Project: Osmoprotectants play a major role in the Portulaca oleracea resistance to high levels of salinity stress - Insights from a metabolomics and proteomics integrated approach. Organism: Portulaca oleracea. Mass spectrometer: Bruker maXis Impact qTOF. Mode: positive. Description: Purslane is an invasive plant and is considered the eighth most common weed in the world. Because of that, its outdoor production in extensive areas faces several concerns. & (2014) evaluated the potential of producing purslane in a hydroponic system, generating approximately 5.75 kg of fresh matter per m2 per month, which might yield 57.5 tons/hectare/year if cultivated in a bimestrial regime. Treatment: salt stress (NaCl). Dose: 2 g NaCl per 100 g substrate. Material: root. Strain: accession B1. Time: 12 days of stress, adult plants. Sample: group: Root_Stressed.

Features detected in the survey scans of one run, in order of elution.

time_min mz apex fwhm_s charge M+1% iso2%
15.50 323.1 1.8e3 38 - - -
15.51 284.3 2.2e3 3 - - -
15.53 385.3 2.3e3 8 - - -
15.53 664.5 1.3e3 4 - - -
15.54 81.0 1.5e3 5 - - -
15.57 393.3 2.2e3 4 - - -
15.57 663.5 1.4e3 2 - - -
15.57 238.1 1.3e3 6 - - -
15.57 512.4 1.1e3 2 - - -
15.58 136.0 1.3e3 4 - - -
15.59 242.2 2.1e3 5 - - -
15.59 600.5 1.3e3 5 - - -
15.60 551.6 1.8e3 25 - - -
15.60 385.3 1.6e3 1 - - -
15.61 399.3 1.9e3 6 - - -
15.61 604.4 1.3e3 2 - - -
15.62 385.3 1.8e3 2 - - -
15.64 307.2 2.3e3 3 - - -
15.65 283.2 1.3e3 2 - - -
15.65 385.2 2.4e3 10 - - -
15.65 546.4 1.5e3 2 - - -
15.65 640.4 1.4e3 5 - - -
15.65 239.1 1.2e3 3 - - -
15.66 162.0 1.2e3 7 - - -
15.67 81.0 1.4e3 3 - - -
15.67 751.5 1.2e3 4 - - -
15.68 98.5 1.4e3 5 - - -
15.68 433.3 1.3e3 3 - - -
15.68 537.9 1.2e3 3 - - -
15.69 694.4 2.0e3 4 - - -
15.69 344.3 1.7e3 5 - - -
15.69 263.2 2.0e3 6 - - -
15.69 699.4 1.5e3 1 - - -
15.70 150.1 2.2e3 44 - - -
15.70 393.3 2.1e3 6 - - -
15.71 194.1 1.6e3 14 - - -
15.71 134.0 1.6e3 7 - - -
15.71 238.1 1.2e3 4 - - -
15.71 548.4 1.4e3 7 - - -
15.72 655.3 2.2e3 3 - - -
15.72 527.4 2.2e3 7 - - -
15.72 585.4 2.0e3 5 - - -
15.72 576.4 1.6e3 8 - - -
15.73 242.2 1.4e3 3 - - -
15.73 136.0 1.4e3 3 - - -
15.73 465.4 1.6e3 2 - - -
15.74 644.5 2.0e3 4 - - -
15.74 611.3 2.6e3 4 - - -
15.74 605.4 1.9e3 5 - - -
15.74 640.4 1.8e3 5 - - -
15.74 574.4 1.3e3 5 - - -
15.75 568.3 1.8e3 4 - - -
15.75 590.4 1.3e3 6 - - -
15.76 621.4 1.2e3 2 - - -
15.76 577.4 1.7e3 3 - - -
15.77 518.3 1.9e3 3 - - -
15.77 169.0 1.6e3 4 - - -
15.77 245.1 1.5e3 3 - - -
15.77 463.3 1.3e3 7 - - -
15.77 551.9 1.1e3 3 - - -
15.78 256.3 2.3e3 33 - - -
15.78 474.3 1.6e3 3 - - -
15.78 664.5 1.4e3 6 - - -
15.78 527.4 2.4e3 4 - - -
15.78 283.2 1.2e3 3 - - -
15.79 493.9 1.6e3 5 - - -
15.79 474.3 2.2e3 4 - - -
15.80 421.3 2.5e3 6 - - -
15.80 435.2 2.2e3 4 - - -
15.80 489.3 1.8e3 6 - - -
15.80 636.0 1.8e3 24 - - -
15.80 469.4 2.0e3 5 - - -
15.80 707.5 1.7e3 24 - - -
15.80 226.2 1.4e3 5 - - -
15.81 548.4 1.3e3 6 - - -
15.82 451.4 1.8e3 4 - - -
15.82 620.4 1.3e3 2 - - -
15.82 186.0 1.2e3 2 - - -
15.83 445.3 2.5e3 5 - - -
15.83 380.3 2.5e3 5 - - -
15.83 702.5 2.2e3 22 - - -
15.83 532.4 1.8e3 10 - - -
15.83 551.9 1.5e3 3 - - -
15.83 107.1 2.0e3 5 - - -
15.85 261.9 1.3e3 3 - - -
15.85 238.1 1.2e3 3 - - -
15.85 194.1 1.6e3 4 - - -
15.85 640.4 1.5e3 8 - - -
15.86 403.2 1.7e3 4 - - -
15.87 751.5 1.2e3 4 - - -
15.88 268.3 1.8e3 4 - - -
15.88 393.3 1.7e3 6 - - -
15.88 554.4 1.4e3 3 - - -
15.89 427.2 2.0e3 5 - - -
15.89 551.9 1.9e3 6 - - -
15.89 245.1 1.3e3 3 - - -
15.89 552.4 1.7e3 4 - - -
15.90 532.4 1.8e3 3 - - -
15.90 98.5 1.5e3 5 - - -
15.90 84.1 1.2e3 3 - - -
